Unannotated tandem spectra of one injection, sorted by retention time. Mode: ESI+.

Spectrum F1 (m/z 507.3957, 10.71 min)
256.2625|12 437.2428|17 441.2978|100 442.2999|42
445.3725|11 471.1059|12 504.5255|24 505.2526|13
505.3321|18 505.5148|15

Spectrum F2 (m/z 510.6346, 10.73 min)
256.2947|18 423.1737|13 441.2982|100 442.3018|34
471.1056|13 479.7535|14 492.5732|19 507.2991|17
507.3289|13 508.5798|97

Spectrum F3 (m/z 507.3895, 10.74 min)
107.9692|13 198.2203|11 243.9439|10 247.2024|10
282.3291|12 441.2959|100 442.2998|26 495.4036|11
504.5099|27 505.2928|12

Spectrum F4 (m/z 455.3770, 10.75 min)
187.9959|42 226.9494|43 232.9843|42 249.9130|41
259.0898|38 329.1325|41 353.1014|38 436.4903|41
452.2910|38 453.2900|100

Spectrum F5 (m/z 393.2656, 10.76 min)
149.0266|48 158.9641|100 195.0619|44 226.9511|82
257.0760|43 262.1447|57 328.9593|45 385.2394|74
390.3883|47 391.3128|44

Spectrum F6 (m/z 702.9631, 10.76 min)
158.9630|24 217.9545|11 226.9494|100 362.9277|13
430.9143|77 498.9018|16 566.8803|18 634.8811|11
699.9837|12 701.3843|12

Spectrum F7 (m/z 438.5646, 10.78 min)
195.1203|57 226.2576|72 242.2812|81 273.1243|70
315.1539|92 330.1804|54 357.1437|59 371.1667|100
379.9967|59 389.3669|57

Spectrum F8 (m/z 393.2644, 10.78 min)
149.0218|49 158.9709|61 177.0267|62 214.9043|43
226.9511|100 233.9786|40 325.2167|42 364.8068|49
391.1201|49 391.1985|44

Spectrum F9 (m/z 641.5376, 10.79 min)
158.9667|14 226.9468|35 255.2356|32 283.2639|62
311.2933|22 362.9232|16 503.0555|14 639.4055|100
639.6829|15 639.9517|17

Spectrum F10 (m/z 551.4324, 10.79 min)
127.0384|39 130.1586|100 188.1024|40 226.9499|32
255.2830|31 282.3193|57 385.1770|38 401.9610|39
487.2928|36 549.3378|32

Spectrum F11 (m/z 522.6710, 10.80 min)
108.0812|59 184.8920|48 239.1512|49 243.1124|49
270.3179|46 319.8996|51 320.8578|71 442.2968|46
455.3112|100 520.8259|48

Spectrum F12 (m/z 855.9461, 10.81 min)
226.9486|19 243.9344|8 315.1549|5 438.5020|19
439.5010|10 441.2968|100 442.3004|13 447.9124|5
583.8782|7 853.5613|5

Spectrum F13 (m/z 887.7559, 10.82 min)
226.9475|27 265.9632|12 286.1378|9 345.9046|9
438.0064|9 446.8879|9 447.9127|11 455.3125|100
456.3143|33 458.3303|9

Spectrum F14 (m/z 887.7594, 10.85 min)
201.1229|6 226.9516|24 270.9728|10 315.1489|5
365.2224|5 455.3117|100 456.3172|30 457.3205|6
471.2864|10 591.4854|5

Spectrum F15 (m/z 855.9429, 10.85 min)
158.9646|19 226.9513|11 315.1514|15 427.2855|13
438.5010|22 439.5060|8 440.5151|9 441.2967|100
442.3016|37 852.6002|8

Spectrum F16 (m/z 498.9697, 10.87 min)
158.9635|25 226.9510|95 227.9515|17 294.9381|30
362.9245|24 363.9364|16 455.3130|100 456.3159|73
457.3204|23 495.5746|15

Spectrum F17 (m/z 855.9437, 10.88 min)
200.9525|11 226.9518|32 362.9260|16 430.9090|13
438.4979|41 441.2953|100 442.2995|41 651.8617|16
787.8339|14 853.5879|11

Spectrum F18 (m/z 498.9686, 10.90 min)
158.9644|17 175.0222|10 226.9509|83 227.9502|12
362.9259|19 455.3132|100 456.3168|44 457.3163|20
496.5467|10 497.3373|13

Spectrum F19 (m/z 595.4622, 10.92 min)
150.1277|42 226.9471|52 295.1865|68 323.0411|41
442.8734|49 525.2921|100 547.2772|41 591.4879|43
593.3649|42 593.6500|47

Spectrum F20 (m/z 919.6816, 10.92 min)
226.9519|100 362.9225|46 455.3127|31 477.2744|48
491.2424|38 507.2698|61 519.2697|37 519.3044|29
609.2727|41 651.2906|32

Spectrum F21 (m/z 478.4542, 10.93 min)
141.1572|16 177.1181|15 224.1273|14 395.1236|14
411.1316|16 437.2591|17 441.2957|100 459.2802|24
475.3831|15 476.0927|24

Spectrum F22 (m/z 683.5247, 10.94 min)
151.1342|50 158.9557|62 158.9733|100 226.9540|45
251.1250|48 362.9248|56 379.9112|51 447.9094|51
492.9407|49 549.4778|50

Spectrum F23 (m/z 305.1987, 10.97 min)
103.0732|72 140.9968|58 159.1138|49 196.9750|68
202.9655|69 236.9948|56 239.0854|51 303.1054|61
303.1313|100

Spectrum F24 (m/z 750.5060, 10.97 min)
226.9512|9 270.9818|7 693.3527|13 709.3806|100
710.3838|73 711.3832|69 712.3849|23 713.3813|6
747.8419|6 750.5146|7

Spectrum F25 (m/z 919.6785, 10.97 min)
158.9654|45 226.9523|100 243.9453|33 430.9167|31
491.2451|49 507.2759|45 563.2607|63 578.2842|46
622.2826|35 902.5571|42

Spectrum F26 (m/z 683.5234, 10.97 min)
181.9522|43 226.9482|100 271.0821|40 297.2795|34
371.1313|35 614.3524|45 654.4495|36 680.3802|34
680.4607|34 681.4244|38

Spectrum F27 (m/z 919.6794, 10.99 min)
226.9522|100 362.9247|40 491.2449|41 507.2793|40
534.2590|43 535.2301|49 536.2390|44 563.2631|59
578.2828|62 604.2736|42

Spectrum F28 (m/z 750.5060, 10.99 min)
226.9515|10 362.9448|5 447.8961|6 693.3460|11
709.3787|100 710.3799|48 711.3770|48 712.3797|25
746.8530|7 747.8510|5

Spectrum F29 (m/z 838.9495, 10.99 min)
158.9666|18 226.9503|100 362.9304|34 430.9153|19
566.8882|33 634.8715|18 702.8649|32 770.8366|14
771.5192|13 772.4993|21

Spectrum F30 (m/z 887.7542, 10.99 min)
92.9317|7 158.9629|9 226.9500|18 243.9339|6
285.2852|6 455.3113|100 456.3153|35 457.3117|7
458.3158|6 884.4775|6

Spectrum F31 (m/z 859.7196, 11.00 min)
226.9507|20 243.9378|17 438.5023|28 439.5045|15
441.2973|100 442.3005|26 455.3115|19 456.3321|15
634.8770|17 651.8633|18

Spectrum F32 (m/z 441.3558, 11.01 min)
159.0861|5 315.1560|7 320.9565|4 371.1539|9
372.1801|4 438.2428|10 438.5036|100 439.2531|5
439.3326|4 439.5043|92

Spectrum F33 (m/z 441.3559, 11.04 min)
158.9738|4 275.1055|6 371.1670|6 372.1576|8
438.2312|7 438.2922|4 438.5027|100 439.2428|7
439.5065|94 439.7973|5

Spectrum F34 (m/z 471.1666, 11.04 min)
116.0524|88 128.1431|39 130.9879|25 172.1158|100
200.9576|27 265.9657|29 338.1310|24 378.7328|26
468.2958|26 469.3010|54

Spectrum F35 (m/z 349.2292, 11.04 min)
76.0176|75 129.9878|80 142.1236|78 160.1299|68
175.0982|86 221.1585|80 279.7700|84 347.1234|93
347.1624|75 347.2497|100

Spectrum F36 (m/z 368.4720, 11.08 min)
135.0082|62 165.1179|100 184.8840|57 214.9587|73
282.3152|57 298.9973|60 324.3411|71 366.2443|59
366.3243|65

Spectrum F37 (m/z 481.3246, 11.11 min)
253.0773|12 275.1794|10 278.0951|17 280.0919|8
294.1724|9 438.4714|9 441.2976|100 442.2920|15
462.2820|9 478.3255|14

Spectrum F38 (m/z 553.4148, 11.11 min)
254.2766|9 265.9626|8 416.6945|8 441.2159|12
497.2791|100 498.2810|37 550.6276|49 551.3523|41
551.4919|8 551.6328|10

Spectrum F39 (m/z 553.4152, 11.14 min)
163.1093|7 441.2243|17 442.2194|7 492.5489|9
497.2790|100 498.2818|24 499.2787|15 550.6257|35
551.3540|38 551.6326|21

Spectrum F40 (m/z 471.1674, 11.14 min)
116.0531|17 172.1144|20 226.9476|12 265.9618|12
329.2151|9 436.4861|9 469.2534|14 469.3277|100
469.3891|17 469.4402|11

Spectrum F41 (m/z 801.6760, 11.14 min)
136.1087|29 209.0830|30 226.9518|100 423.2271|32
430.9155|59 441.2957|39 498.8969|31 634.8602|31
799.4903|65 799.5500|35

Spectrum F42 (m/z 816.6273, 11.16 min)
150.1281|68 226.9514|78 228.9707|60 256.9701|64
379.9191|73 383.2190|65 455.3180|100 492.5565|73
609.8843|65 814.4810|88

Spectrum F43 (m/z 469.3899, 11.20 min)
116.0545|45 129.9833|39 172.1158|98 265.9602|100
286.0284|41 466.3193|45 466.5148|53 466.8195|49
467.2331|58 469.3881|88

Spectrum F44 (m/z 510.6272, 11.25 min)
226.9569|21 287.3130|22 441.2960|52 442.2985|38
469.3260|41 470.3284|39 471.1034|27 507.3138|35
508.3309|26 508.5788|100

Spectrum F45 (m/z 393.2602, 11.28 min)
129.9883|70 131.0886|40 158.9612|63 195.1255|43
226.9524|100 329.1693|46 341.4186|57 390.2621|40
391.1965|65 391.2838|72

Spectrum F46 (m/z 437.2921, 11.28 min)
157.0826|51 163.0336|42 217.1004|47 232.9782|44
300.9623|100 315.1554|41 366.8476|50 393.2214|47
435.2206|59 435.3659|51

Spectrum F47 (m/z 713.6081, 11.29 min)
126.1020|50 177.9966|52 226.9474|64 329.2343|49
362.9241|64 439.8866|55 677.9525|51 710.4728|50
711.2513|60 711.4319|100

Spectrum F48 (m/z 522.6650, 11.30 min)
351.1230|57 388.8535|64 447.2410|59 455.3112|100
480.5101|72 519.5288|59 519.8398|67 520.3143|58
520.5543|60 520.8290|87

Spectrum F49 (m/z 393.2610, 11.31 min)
156.1363|77 158.9640|66 172.1151|87 281.0436|73
289.1845|80 322.3419|67 325.0591|67 335.2147|69
388.3553|70 391.1936|100

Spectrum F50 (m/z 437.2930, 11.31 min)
172.1256|52 184.8856|67 186.2127|44 232.9780|43
298.9913|43 302.9889|49 322.8923|47 371.1649|100
435.2286|75 437.2978|66

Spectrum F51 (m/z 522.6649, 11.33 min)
201.0793|26 226.9479|37 263.1088|24 265.9548|36
270.3110|26 371.1664|24 455.3149|43 456.3127|48
480.5105|100 481.5146|54

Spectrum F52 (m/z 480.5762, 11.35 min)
216.9300|16 228.2299|20 256.2638|100 268.3081|13
275.1733|14 360.0039|13 441.2950|75 461.0430|13
474.7993|13 478.2911|14

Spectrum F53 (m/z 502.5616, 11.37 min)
129.9869|35 159.9729|36 166.0914|33 226.9472|100
232.0950|32 232.9788|51 320.8650|47 437.2359|38
457.2758|33 460.2489|35

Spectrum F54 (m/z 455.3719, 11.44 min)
184.8894|29 242.2771|23 315.1593|40 316.1051|23
351.1630|30 385.1783|35 452.2883|57 452.5134|83
453.2404|29 453.5210|100

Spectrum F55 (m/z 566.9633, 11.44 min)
129.9878|16 158.9630|73 223.1366|15 226.9508|100
254.2816|18 282.3162|33 294.9361|38 362.9257|67
430.9114|63 565.2786|19

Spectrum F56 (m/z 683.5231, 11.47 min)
158.9631|58 175.1324|61 226.9644|100 270.3124|58
360.0333|79 412.8980|63 430.9153|83 547.8972|68
547.9810|63 613.3427|70

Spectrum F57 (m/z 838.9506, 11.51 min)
158.9635|23 226.9505|100 362.9272|16 430.9124|37
498.8933|17 566.8868|58 634.8743|15 702.8709|22
770.8480|16 771.4868|21

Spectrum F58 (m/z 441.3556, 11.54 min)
158.9683|29 371.1586|30 373.1622|28 397.9579|27
437.4434|27 438.2385|58 438.4668|59 438.4964|100
439.2415|57 439.4998|37

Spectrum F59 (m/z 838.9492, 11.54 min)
158.9667|14 226.9517|100 294.9399|17 362.9287|20
430.9150|14 498.8959|26 566.8901|20 702.8636|19
770.8507|15 771.4988|14

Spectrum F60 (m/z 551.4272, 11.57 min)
129.9925|48 179.0277|50 252.8751|47 254.2827|100
298.3490|75 469.2005|74 533.5635|54 543.3801|51
549.3358|66 549.4890|94

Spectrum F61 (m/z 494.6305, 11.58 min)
149.0248|15 188.1016|16 226.9506|100 270.9872|15
362.9264|20 427.2818|16 455.3113|36 456.3144|22
463.7855|15 492.5221|21

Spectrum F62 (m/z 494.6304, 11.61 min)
158.9627|12 226.9496|100 344.2589|12 362.9261|24
427.2158|12 455.1374|14 455.3147|33 456.3154|14
490.8013|14 492.3023|31

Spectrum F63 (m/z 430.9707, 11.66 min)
141.1315|6 158.9643|17 226.9496|100 227.9537|9
312.2960|9 328.2122|6 415.2515|7 429.2110|5
429.2803|7 429.3191|14

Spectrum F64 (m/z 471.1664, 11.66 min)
128.1443|30 129.9862|53 172.1170|94 226.9493|37
265.9560|65 336.9309|30 368.8729|37 469.2898|100
469.3247|39 469.3824|65

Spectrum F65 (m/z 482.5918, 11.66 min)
256.2635|29 258.2742|20 261.1463|17 279.1015|18
287.1435|18 439.3018|17 441.2964|100 442.3022|41
464.5228|21 480.5129|83

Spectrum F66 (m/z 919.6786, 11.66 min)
226.9506|100 362.9351|31 531.2330|49 590.2892|36
591.2567|78 592.2565|35 660.2878|34 676.3163|35
677.2919|52 832.5342|35

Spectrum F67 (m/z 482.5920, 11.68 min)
226.9507|16 254.2819|19 256.2666|15 308.3140|12
330.3641|12 344.1509|10 413.2689|11 441.2944|78
442.2995|28 480.5105|100

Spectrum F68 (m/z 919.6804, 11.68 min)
134.9990|32 226.9494|100 559.2244|29 591.2579|65
592.2617|65 659.2786|31 676.3167|35 677.2952|47
678.2956|28 917.5739|36

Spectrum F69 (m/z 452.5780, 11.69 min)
171.0043|51 214.2475|49 215.2564|54 226.2536|53
242.2854|100 249.1484|49 282.9541|55 385.1805|43
393.2034|43 413.2635|54

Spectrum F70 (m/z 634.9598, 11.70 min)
158.9998|30 227.0055|74 228.0058|12 295.0112|15
311.3667|11 363.0130|76 431.0172|100 432.0185|11
499.0208|10 569.4474|13

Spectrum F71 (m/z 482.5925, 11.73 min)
175.1035|21 204.2105|20 216.2286|17 227.0635|32
244.0504|27 345.3330|21 441.5087|76 442.5116|50
447.0047|17 480.7462|100

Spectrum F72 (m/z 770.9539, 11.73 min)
159.0415|20 227.0603|100 295.0772|9 363.0944|12
431.1181|10 470.1635|6 499.1476|15 567.1624|20
635.1811|12 703.1898|6

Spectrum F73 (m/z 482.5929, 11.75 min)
177.0526|19 223.2411|16 227.0613|30 244.0584|24
267.2347|15 416.1273|15 441.5081|100 442.5162|31
464.7435|23 480.7446|62

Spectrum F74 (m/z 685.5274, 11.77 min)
159.0409|10 214.2517|6 227.0623|13 263.2641|6
380.0997|10 411.4475|6 431.1259|8 597.6859|6
682.9259|6 683.7603|100

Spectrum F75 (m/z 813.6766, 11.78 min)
227.0611|55 363.1036|32 431.1194|30 507.5160|32
534.5224|58 535.5291|100 536.5334|86 537.5354|35
742.2399|45 809.9715|32

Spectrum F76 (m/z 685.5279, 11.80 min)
122.1256|7 136.1462|7 227.0074|11 242.9960|8
305.2407|8 330.9179|7 349.2143|7 448.0107|14
617.6749|7 683.5967|100

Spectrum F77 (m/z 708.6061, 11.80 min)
439.3065|42 495.3864|89 496.3879|36 551.4623|50
552.4675|18 553.4651|15 607.5369|21 663.6134|100
664.6175|41 665.6147|17

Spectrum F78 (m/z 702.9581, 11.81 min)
159.0027|49 227.0058|100 295.0093|24 363.0128|29
431.0160|100 495.3830|25 499.0145|26 551.4587|27
567.0226|22 663.6068|27

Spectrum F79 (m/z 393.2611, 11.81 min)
172.1718|75 172.2136|62 193.0647|61 221.2000|69
227.0067|61 259.9820|66 275.8238|67 349.3705|61
375.1110|78 391.4451|100

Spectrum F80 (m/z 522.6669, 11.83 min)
241.2743|35 270.3133|100 271.3206|49 320.8630|40
438.2498|27 464.5204|33 479.2826|28 519.3154|32
520.3749|26 520.4294|32

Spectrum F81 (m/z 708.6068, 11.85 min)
439.2012|28 495.2657|100 496.2691|41 551.3268|51
552.3317|22 607.3902|18 608.3943|8 663.4545|68
664.4554|21 665.4564|9

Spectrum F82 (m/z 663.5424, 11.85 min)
226.9503|20 327.0825|16 383.1414|23 439.2027|82
440.2031|26 495.2635|100 496.2664|51 551.3269|18
607.3909|47 608.3880|51

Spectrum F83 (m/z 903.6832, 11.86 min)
226.9502|100 460.2263|35 492.2532|38 519.2391|41
520.2457|82 521.2473|43 533.2603|26 548.2866|23
606.2837|37 885.5477|30

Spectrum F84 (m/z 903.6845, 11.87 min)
226.9529|43 430.9089|24 460.2242|36 492.2517|28
505.2215|33 519.2368|33 520.2438|100 606.2875|52
607.2893|22 635.2863|23

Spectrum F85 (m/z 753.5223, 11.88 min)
94.0680|7 226.9481|7 419.2546|10 419.7490|6
421.2441|6 495.2595|8 683.4412|7 685.4307|100
686.4413|40 687.4324|7

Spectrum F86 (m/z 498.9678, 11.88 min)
158.9600|21 226.9523|100 254.2849|7 357.2675|8
362.9259|10 455.3208|16 478.5389|8 495.5759|8
496.5536|10 497.3376|12

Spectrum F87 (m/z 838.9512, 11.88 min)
158.9644|19 173.0776|100 174.0800|32 175.1206|24
226.9515|66 362.9259|20 430.9161|18 498.9011|16
634.8716|19 702.8668|21

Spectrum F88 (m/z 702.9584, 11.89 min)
158.9643|33 226.9516|78 362.9247|46 430.9149|76
439.2017|38 495.2648|100 551.3268|51 566.8889|32
663.4574|74 701.4080|64

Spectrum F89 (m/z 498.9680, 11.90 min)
158.9640|35 226.9527|100 227.9547|13 294.9427|20
362.9289|22 430.9174|14 455.3174|21 457.1332|22
495.5677|18 497.3074|14

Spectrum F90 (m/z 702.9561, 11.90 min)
158.9646|34 226.9507|100 362.9241|42 430.9139|51
439.2094|22 495.2673|81 498.8994|36 551.3259|55
566.8875|21 663.4544|62

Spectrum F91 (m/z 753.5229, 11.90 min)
94.0660|17 158.9632|12 226.9510|30 362.9191|15
430.9147|11 447.9027|10 582.2717|14 685.4372|100
686.4366|55 687.4439|14

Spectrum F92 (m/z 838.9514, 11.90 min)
173.0787|61 175.1221|22 176.1278|17 226.9505|100
362.9257|14 430.9110|13 566.8923|15 634.8711|12
686.4396|12 702.8582|12

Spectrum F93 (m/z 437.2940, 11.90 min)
130.1625|79 174.0176|62 233.9745|73 280.8893|65
351.2188|61 369.8860|65 371.1586|100 389.1975|73
399.2204|66 435.3683|63

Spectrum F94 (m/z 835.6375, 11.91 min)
173.0782|100 174.0799|14 175.1255|17 226.9503|69
265.9593|11 362.9205|14 430.9148|12 566.8885|35
634.8740|11 702.8630|15

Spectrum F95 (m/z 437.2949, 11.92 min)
184.8840|63 242.9374|55 264.2261|52 300.9756|46
301.9879|46 371.1645|100 372.1684|74 434.2151|46
434.7626|63 435.2150|74

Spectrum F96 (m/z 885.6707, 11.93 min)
158.9567|62 217.1024|62 226.9525|100 353.2281|43
362.9254|85 430.9131|54 566.9090|43 650.3931|42
815.5269|50 825.5347|62

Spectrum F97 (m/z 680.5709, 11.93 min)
158.9632|20 226.9517|23 362.9251|23 495.2658|100
496.2697|29 551.3300|29 552.3369|23 607.3950|25
663.4495|43 664.4557|31

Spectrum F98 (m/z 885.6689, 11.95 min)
158.9625|25 186.1280|28 226.9479|100 227.0880|28
260.9565|22 270.9770|33 312.9397|22 430.9135|54
825.5321|30 883.0341|23

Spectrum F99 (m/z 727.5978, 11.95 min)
198.9822|1 226.9535|2 538.3813|1 657.3638|1
683.5466|2 685.4348|100 686.4385|49 687.4431|13
688.4421|5 725.6668|2

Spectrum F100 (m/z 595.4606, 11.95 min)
226.9515|35 265.9594|45 286.9580|33 298.3199|36
430.9148|39 525.1391|36 525.2910|100 526.2884|33
552.6022|33 593.5078|38

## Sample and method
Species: Cyanobacteria
MS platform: maXis
Preparation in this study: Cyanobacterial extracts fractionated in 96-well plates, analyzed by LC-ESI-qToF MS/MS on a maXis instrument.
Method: LC-ESI-qToF MS/MS, maXis
Project: Cyanobacteria
